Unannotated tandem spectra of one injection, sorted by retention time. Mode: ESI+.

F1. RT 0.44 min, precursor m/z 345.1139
#m/z|Abund %
97.033|18
127.044|20
145.053|11
153.043|9
155.022|15
161.039|10
167.021|12
173.033|21
183.053|11
184.049|9
185.035|39
186.034|12
197.032|15
203.048|17
215.043|16
221.053|10
227.040|17
245.054|100
246.059|14
257.054|14
261.016|9
263.062|10

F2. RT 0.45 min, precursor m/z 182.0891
#m/z|Abund %
77.043|4
91.059|100
92.061|8
95.054|47
103.059|5
105.050|12
107.054|26
109.070|4
113.968|6
118.068|6
119.054|67
120.059|5
120.985|5
123.049|60
136.080|76
137.082|7
138.994|5
147.048|10
148.044|9
149.033|10
154.990|4
165.060|4

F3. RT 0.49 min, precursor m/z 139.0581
#m/z|Abund %
77.045|33
81.048|7
91.060|45
92.063|5
93.049|58
93.076|29
94.053|6
95.056|42
102.052|7
103.059|100
104.061|7
105.049|70
106.054|8
110.040|15
119.042|21
120.021|4
121.044|33
121.070|64
137.050|32

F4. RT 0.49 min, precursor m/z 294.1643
#m/z|Abund %
86.102|12
87.037|11
88.044|8
97.034|8
127.043|7
128.111|8
132.106|12
138.059|6
143.062|15
144.107|6
161.072|19
164.113|5
210.117|5
212.132|27
230.142|100
231.146|11
243.005|6
245.040|6
258.137|34
259.140|7
261.019|9
276.148|28

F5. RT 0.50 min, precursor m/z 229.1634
#m/z|Abund %
70.071|19
96.086|8
100.081|6
114.060|11
114.096|6
116.076|3
124.080|4
126.096|3
142.091|100
143.093|6
170.084|3
227.143|3

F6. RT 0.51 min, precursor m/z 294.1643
#m/z|Abund %
85.034|5
86.102|15
87.037|10
88.044|16
112.044|7
116.111|5
127.045|7
128.111|10
132.107|8
143.061|11
144.105|7
161.071|25
164.112|6
170.123|6
212.133|32
230.142|100
231.148|8
248.153|8
258.139|30
259.143|6
261.017|7
276.147|28

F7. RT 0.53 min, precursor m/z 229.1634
#m/z|Abund %
70.071|19
96.086|8
98.065|4
100.081|10
114.059|8
114.096|7
116.076|4
124.081|5
142.091|100
143.094|5
170.084|2
205.022|2
227.142|2

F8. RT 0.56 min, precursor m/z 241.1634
#m/z|Abund %
84.086|54
91.058|11
97.032|9
98.102|17
110.076|10
112.055|9
126.062|11
128.110|34
131.022|8
136.079|10
137.033|8
144.107|18
149.031|10
174.995|16
179.122|10
196.101|100
211.036|8
213.165|12
229.048|10

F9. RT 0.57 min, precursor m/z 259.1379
#m/z|Abund %
84.048|9
84.085|100
84.963|7
86.102|6
110.077|7
112.055|6
114.062|13
122.100|7
128.075|6
130.052|10
130.091|7
142.055|11
144.053|8
149.033|5
162.063|7
168.105|18
169.069|5
170.084|17
182.984|6
195.117|48
213.127|40
229.047|6

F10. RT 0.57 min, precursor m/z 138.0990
#m/z|Abund %
65.046|3
77.044|31
91.059|73
93.052|5
93.075|18
94.045|11
95.054|33
102.049|3
103.059|100
104.064|7
105.049|82
106.051|4
107.055|7
110.040|7
119.039|8
121.043|3
121.069|54
122.072|3

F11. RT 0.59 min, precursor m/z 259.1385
#m/z|Abund %
84.051|6
84.086|100
85.090|5
86.102|12
100.027|10
108.051|9
112.054|11
114.059|11
130.057|11
130.092|10
134.102|6
142.056|18
156.082|5
162.062|5
168.105|29
170.085|18
171.068|5
174.994|5
195.116|45
196.116|7
213.127|41
229.044|7

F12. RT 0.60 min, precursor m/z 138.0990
#m/z|Abund %
65.049|4
77.043|37
91.060|66
92.063|4
93.049|4
93.076|18
94.046|3
95.054|33
102.052|14
103.059|100
104.062|9
105.050|91
106.051|4
107.055|9
110.039|6
119.039|10
121.069|83
122.072|8

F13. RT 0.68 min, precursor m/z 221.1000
#m/z|Abund %
84.050|9
84.087|9
130.070|100
131.067|8
132.048|60
133.050|5
136.937|12
146.065|5
149.016|9
154.946|9
157.080|34
158.065|66
159.068|8
162.058|14
175.089|9

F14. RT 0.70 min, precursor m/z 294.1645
#m/z|Abund %
86.101|15
87.037|5
88.044|10
97.033|6
98.102|7
112.045|5
127.043|8
128.112|9
132.106|5
138.060|5
143.062|8
144.106|6
161.072|22
164.111|4
168.105|5
210.117|6
212.132|24
230.142|100
231.147|10
248.154|5
258.137|37
276.148|22

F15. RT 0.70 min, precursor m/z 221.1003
#m/z|Abund %
104.053|5
109.031|4
110.076|6
130.070|100
131.075|7
132.049|72
145.055|4
154.941|5
157.080|41
158.064|42
162.059|15
172.960|6
175.091|7
203.080|5

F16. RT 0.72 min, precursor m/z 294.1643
#m/z|Abund %
86.102|11
87.037|8
88.045|12
97.034|7
98.101|5
112.044|10
127.043|7
128.112|12
132.106|6
138.059|5
143.062|9
144.105|5
156.072|5
161.073|23
170.121|5
210.116|5
212.132|24
230.142|100
231.145|8
248.154|6
258.138|39
276.148|23

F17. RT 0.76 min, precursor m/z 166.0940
#m/z|Abund %
77.045|2
79.057|3
84.965|9
91.061|9
93.075|6
95.054|6
102.974|3
103.059|70
104.062|3
105.049|10
107.054|3
119.078|4
120.085|100
121.089|7

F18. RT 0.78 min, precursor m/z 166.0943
#m/z|Abund %
77.044|3
79.060|5
84.965|2
91.059|8
93.075|7
95.054|6
103.059|75
104.062|5
105.049|10
107.055|3
119.077|2
120.085|100
121.088|5

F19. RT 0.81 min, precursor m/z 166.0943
#m/z|Abund %
77.044|4
79.060|5
84.965|2
91.059|7
93.075|7
95.054|5
103.059|76
104.063|5
105.049|11
107.055|3
120.085|100
121.089|7

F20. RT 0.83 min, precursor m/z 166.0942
#m/z|Abund %
77.044|4
79.060|4
91.059|7
93.075|6
95.054|5
103.059|74
104.062|4
105.050|11
107.054|3
119.078|2
120.085|100
121.089|5

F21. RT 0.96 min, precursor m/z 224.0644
#m/z|Abund %
84.086|4
86.101|3
91.060|4
106.070|8
107.053|5
116.055|17
120.084|6
130.070|2
130.094|3
131.978|2
132.085|7
134.064|24
136.938|2
144.048|19
156.985|4
162.059|100
163.064|9
164.037|9
174.990|9
176.985|3
178.076|6
184.974|10

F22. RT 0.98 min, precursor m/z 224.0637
#m/z|Abund %
79.061|3
84.087|6
107.052|4
110.078|7
116.054|17
120.086|6
130.070|6
130.090|4
132.085|7
134.065|25
136.044|4
144.048|19
156.979|8
162.059|100
163.060|5
164.017|4
164.039|4
164.064|3
174.990|24
176.985|3
178.076|10
184.975|13

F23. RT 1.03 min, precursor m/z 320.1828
#m/z|Abund %
85.047|6
98.063|8
98.979|5
107.053|7
120.088|5
136.080|5
155.087|12
175.128|6
188.113|5
216.106|9
229.126|5
233.132|23
239.026|6
257.036|6
261.125|100
262.137|5

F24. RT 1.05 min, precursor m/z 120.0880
#m/z|Abund %
77.045|27
78.049|9
80.052|5
91.060|42
92.063|5
95.053|19
102.051|10
103.059|100
104.062|14
105.050|70
118.069|5
120.085|21

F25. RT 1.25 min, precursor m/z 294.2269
#m/z|Abund %
72.086|12
84.052|3
84.083|2
107.053|37
112.115|3
119.052|2
120.087|9
130.091|2
136.078|3
148.080|2
149.063|6
152.070|2
206.121|100
207.124|10
222.009|3
260.173|2
277.192|7

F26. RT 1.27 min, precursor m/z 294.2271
#m/z|Abund %
72.087|9
86.102|4
107.054|41
108.056|4
112.118|3
120.086|11
129.142|3
130.070|3
130.089|3
136.078|4
148.078|3
149.065|8
204.002|3
206.122|100
207.126|14
220.138|3
222.010|4
277.194|10

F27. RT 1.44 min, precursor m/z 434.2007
#m/z|Abund %
127.092|51
159.065|18
169.101|100
198.163|17
201.073|63
203.086|16
228.025|27
235.061|23
240.172|18
246.033|24
257.203|19
263.068|20
267.186|15
272.141|19
289.168|16
306.135|19
323.158|48
347.157|16
374.166|17
392.181|33
416.176|24
417.165|16

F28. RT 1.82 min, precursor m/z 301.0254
#m/z|Abund %
108.072|19
185.088|47
186.094|100
187.099|12
204.037|13
219.045|7
221.063|48
223.059|12
261.910|6
263.911|6

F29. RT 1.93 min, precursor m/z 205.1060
#m/z|Abund %
91.060|4
115.060|20
116.060|3
117.063|19
118.070|79
119.072|6
130.069|22
132.085|24
138.967|4
142.068|23
143.077|43
144.085|37
146.064|100
147.069|6
155.064|9
156.980|4
159.096|16
170.063|13
174.988|14
184.974|6
188.073|16
189.077|3

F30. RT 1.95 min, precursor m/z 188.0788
#m/z|Abund %
84.086|10
84.966|6
91.059|28
115.059|47
116.063|13
117.063|14
118.069|100
118.946|5
119.072|5
132.086|4
142.070|25
143.077|96
144.084|32
146.064|45
155.063|7
170.065|10

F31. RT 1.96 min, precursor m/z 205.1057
#m/z|Abund %
91.059|10
115.058|14
117.063|15
118.070|100
119.074|5
130.069|22
132.085|32
142.069|20
143.077|49
144.053|3
144.085|47
145.087|2
146.064|97
147.067|6
155.067|4
159.097|20
160.079|3
170.064|20
174.989|6
184.975|3
188.074|16
189.078|3

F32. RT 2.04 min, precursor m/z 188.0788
#m/z|Abund %
84.086|4
84.965|5
91.059|26
92.062|2
95.055|2
115.059|44
116.066|6
117.063|20
118.070|100
119.074|4
136.954|3
142.069|31
143.048|3
143.077|99
144.084|34
145.070|3
146.064|34
147.069|4
155.063|7
158.974|2
170.064|11
176.987|2

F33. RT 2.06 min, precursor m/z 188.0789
#m/z|Abund %
84.089|3
84.966|4
91.059|23
92.063|3
115.059|39
116.063|5
117.061|12
118.070|100
119.073|11
127.057|3
128.055|2
132.084|3
140.055|2
142.069|26
143.077|67
144.084|26
145.085|2
146.064|40
147.068|3
155.064|5
170.063|9
176.985|3

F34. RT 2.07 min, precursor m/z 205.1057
#m/z|Abund %
91.059|6
115.059|18
116.065|3
117.062|12
117.072|9
118.070|97
119.071|4
130.069|19
132.085|30
142.070|28
143.077|44
144.085|45
145.088|4
146.064|100
147.068|6
155.065|7
159.096|18
160.079|4
170.064|19
174.989|4
188.074|15

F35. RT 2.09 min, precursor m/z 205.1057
#m/z|Abund %
91.059|8
115.058|17
116.056|3
117.061|17
118.070|100
119.073|7
130.070|19
132.085|27
133.089|3
142.069|23
143.077|47
144.049|3
144.085|41
145.088|4
146.064|90
147.066|7
155.064|5
159.096|17
160.079|4
170.064|15
174.988|4
188.075|14

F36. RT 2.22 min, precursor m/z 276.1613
#m/z|Abund %
84.087|6
91.060|10
120.083|11
129.108|8
136.081|15
152.960|7
169.937|13
175.093|10
186.945|5
198.934|11
213.926|8
216.945|9
234.956|100
235.953|7
236.952|7
252.966|46
259.148|6
266.951|8

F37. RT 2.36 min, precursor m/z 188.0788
#m/z|Abund %
91.059|20
115.059|42
116.064|6
117.063|15
118.070|100
119.071|4
128.055|2
141.061|3
142.069|23
143.077|75
144.084|31
145.090|3
146.064|33
155.063|6
170.064|10

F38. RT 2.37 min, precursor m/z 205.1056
#m/z|Abund %
91.060|7
115.059|19
116.062|2
117.064|9
118.070|100
119.072|5
130.069|19
131.074|3
132.085|28
142.069|22
143.077|44
144.085|45
145.088|3
146.064|99
147.067|7
155.065|4
159.096|17
160.080|4
170.064|16
188.074|16

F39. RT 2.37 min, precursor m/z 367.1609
#m/z|Abund %
120.084|13
130.069|32
132.085|19
144.085|35
146.064|63
156.085|32
157.088|12
168.084|15
170.067|14
172.063|12
183.093|10
188.074|100
202.087|12
203.120|8
218.067|15
229.100|31
230.082|10
258.117|14
276.127|9
303.137|14
332.114|30
349.142|8

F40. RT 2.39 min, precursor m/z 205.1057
#m/z|Abund %
91.060|5
115.058|20
116.063|2
117.063|12
118.070|100
119.073|6
130.070|19
132.085|33
142.069|24
143.077|50
144.084|47
145.088|4
146.064|95
147.068|6
155.063|4
159.096|17
160.080|3
170.064|18
188.074|14

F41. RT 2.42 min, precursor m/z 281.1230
#m/z|Abund %
70.070|4
84.086|4
86.102|2
91.058|8
93.075|4
103.059|5
107.053|3
110.075|5
116.075|7
119.053|10
120.085|100
121.088|7
123.083|7
131.054|4
136.080|31
146.063|4
146.101|4
149.063|4
162.063|3
166.090|7
175.126|5
189.105|3

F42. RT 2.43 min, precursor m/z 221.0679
#m/z|Abund %
84.087|7
107.064|20
108.073|81
137.065|5
159.079|5
169.067|8
170.063|5
185.086|78
186.093|100
187.096|8
194.996|5

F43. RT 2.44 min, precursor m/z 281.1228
#m/z|Abund %
70.035|2
70.072|2
74.030|5
91.060|8
103.059|11
107.055|3
110.077|3
116.075|6
119.052|5
120.086|100
121.088|5
123.083|7
130.069|2
131.054|3
136.080|25
137.085|2
162.024|3
166.089|7
189.104|2
231.019|2

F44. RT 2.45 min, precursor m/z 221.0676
#m/z|Abund %
70.072|5
107.064|24
108.073|68
110.076|5
120.086|6
169.065|10
170.074|7
185.087|81
186.094|100
187.098|17
221.064|39

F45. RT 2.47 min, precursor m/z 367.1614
#m/z|Abund %
118.069|14
130.069|29
132.085|18
144.085|50
146.064|83
147.067|7
156.085|37
168.086|17
170.063|12
172.064|10
183.096|14
188.075|100
189.078|14
202.087|8
218.070|14
229.101|33
230.088|6
258.115|14
276.124|15
303.136|10
332.115|19
349.142|9

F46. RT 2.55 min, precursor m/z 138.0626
#m/z|Abund %
67.046|1
78.040|30
79.047|20
80.055|4
93.065|1
95.042|2
96.049|21
97.053|2
105.025|1
106.034|3
108.049|7
109.055|2
110.062|1
111.037|2
122.028|1
124.044|12
125.047|1
136.044|1
138.059|100

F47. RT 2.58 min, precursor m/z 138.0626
#m/z|Abund %
78.039|31
79.047|26
80.054|5
93.061|1
94.033|1
95.042|2
96.049|28
97.053|2
106.033|2
108.049|12
109.056|2
110.064|1
111.036|3
124.044|11
125.046|1
136.044|2
138.059|100

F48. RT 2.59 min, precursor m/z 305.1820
#m/z|Abund %
82.072|22
84.086|12
86.102|12
100.081|100
101.083|13
110.076|25
116.076|12
120.086|11
125.063|18
126.096|14
130.090|10
132.108|9
136.079|13
137.112|30
146.085|47
159.118|9
217.137|21
221.167|16
245.133|24
259.167|9
264.209|23
266.187|17

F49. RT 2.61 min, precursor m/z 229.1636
#m/z|Abund %
69.077|6
70.071|39
84.088|10
86.102|86
110.074|14
116.076|100
117.081|5
175.124|5

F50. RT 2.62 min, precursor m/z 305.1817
#m/z|Abund %
84.086|9
85.032|6
86.102|9
91.060|6
100.080|100
110.077|7
120.085|8
125.063|11
132.106|11
136.079|9
137.112|20
145.101|8
146.086|32
156.069|6
175.091|7
200.109|6
217.136|15
221.170|9
245.132|29
246.137|9
259.167|13
264.210|11

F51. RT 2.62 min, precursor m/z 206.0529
#m/z|Abund %
104.056|5
105.039|3
110.075|2
115.057|3
118.069|4
130.069|2
132.049|83
132.083|3
133.053|4
143.077|4
144.085|3
146.064|4
156.976|3
159.094|3
160.044|16
174.988|7
178.054|100
179.058|6
206.049|3

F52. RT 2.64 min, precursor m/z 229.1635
#m/z|Abund %
69.077|4
70.073|32
72.087|12
84.086|7
86.102|64
91.060|4
110.075|13
116.075|100
117.079|5
119.054|4
130.068|5
130.090|4
229.160|4

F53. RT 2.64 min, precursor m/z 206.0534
#m/z|Abund %
104.055|6
105.037|4
132.049|91
133.052|5
143.078|3
144.083|3
146.063|3
156.978|5
160.043|17
162.059|2
174.990|6
178.054|100
179.056|6
184.975|3

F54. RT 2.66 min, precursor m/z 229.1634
#m/z|Abund %
69.076|4
70.071|40
72.087|24
84.085|5
86.102|53
87.106|3
103.058|4
110.078|3
116.075|100
117.076|5
132.109|4
136.082|3
142.085|3
148.089|2
149.061|4
151.046|3
152.044|3
157.084|3
163.079|2
175.990|2

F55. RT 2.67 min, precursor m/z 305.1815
#m/z|Abund %
82.071|9
84.087|10
86.102|7
98.065|7
100.081|100
110.076|13
120.085|11
125.065|10
130.070|7
132.106|13
136.083|7
137.112|23
145.102|8
146.086|35
172.113|6
217.136|26
221.168|12
245.132|49
246.134|9
259.170|7
264.210|15
266.189|6

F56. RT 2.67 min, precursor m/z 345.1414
#m/z|Abund %
110.075|27
119.053|24
130.069|37
132.048|63
134.065|33
136.081|87
150.060|24
151.066|46
155.086|43
177.057|22
194.071|22
195.076|21
231.078|26
242.096|38
257.105|25
259.122|85
284.120|78
285.115|27
302.128|100
303.133|20
327.121|98
343.190|23

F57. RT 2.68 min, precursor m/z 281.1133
#m/z|Abund %
84.087|5
86.102|5
110.076|4
119.040|9
120.084|20
121.088|3
130.070|4
130.092|5
136.066|100
137.054|4
137.069|7
147.120|2
152.060|2
162.046|65
163.048|4
173.097|2
189.112|2
193.133|3
200.074|2
238.161|3
272.131|3
279.171|2

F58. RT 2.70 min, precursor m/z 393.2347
#m/z|Abund %
86.102|22
110.077|11
116.075|9
120.084|15
136.081|11
150.095|24
156.080|16
164.110|32
168.106|14
196.102|13
196.138|19
197.085|22
198.116|12
212.132|24
216.126|27
230.142|71
231.175|10
263.179|12
309.185|100
310.186|21
339.194|10
357.203|36

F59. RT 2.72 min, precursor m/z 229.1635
#m/z|Abund %
70.071|45
72.087|48
84.088|5
86.102|53
98.066|3
103.060|2
110.075|7
116.075|100
117.078|4
120.085|3
122.069|2
123.048|4
130.067|2
132.107|4
136.077|3
136.948|2
141.103|2
143.083|2
149.065|8
151.051|2
152.049|2

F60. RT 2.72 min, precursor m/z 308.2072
#m/z|Abund %
84.086|7
86.102|5
100.080|4
101.085|3
110.075|7
130.089|3
137.111|100
138.115|7
150.120|4
163.126|3
205.171|6
220.185|10
221.168|41
222.173|5
222.198|6
246.198|4
262.194|13
264.210|61
265.213|6
266.189|37
267.192|7
290.190|6

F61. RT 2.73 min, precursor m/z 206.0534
#m/z|Abund %
84.087|2
103.059|7
104.054|4
105.038|3
118.070|2
120.085|11
130.091|2
132.049|80
133.052|4
146.064|4
160.044|17
174.989|6
178.053|100
179.058|5

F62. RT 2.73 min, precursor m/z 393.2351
#m/z|Abund %
86.102|19
116.074|7
120.084|11
136.080|13
138.058|9
150.095|8
164.111|34
168.107|7
194.121|15
196.101|10
196.136|19
212.132|30
216.126|11
230.142|87
231.147|12
231.174|10
263.178|12
309.185|100
310.187|13
311.197|7
339.193|17
357.205|30

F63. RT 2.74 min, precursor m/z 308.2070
#m/z|Abund %
72.087|4
84.086|8
86.100|5
100.080|4
110.075|6
128.112|4
130.093|4
137.112|100
138.115|7
140.076|6
150.119|6
163.126|4
205.174|6
220.185|9
221.168|36
222.168|5
222.197|5
246.198|4
262.196|13
264.210|53
265.212|11
266.190|26

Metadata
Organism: Mus musculus
MS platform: impact
This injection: treatment: Trypanosoma cruzi infection (CL+Luc); method: LC-MS C18 positive ESI, maXis Impact; health: Chagas disease (infected); infection phase: post; material: feces; time: day 21 post-infection; latitude and longitude as deposited: 32.84 N, 117.26 W; extract: 50% methanol
MassIVE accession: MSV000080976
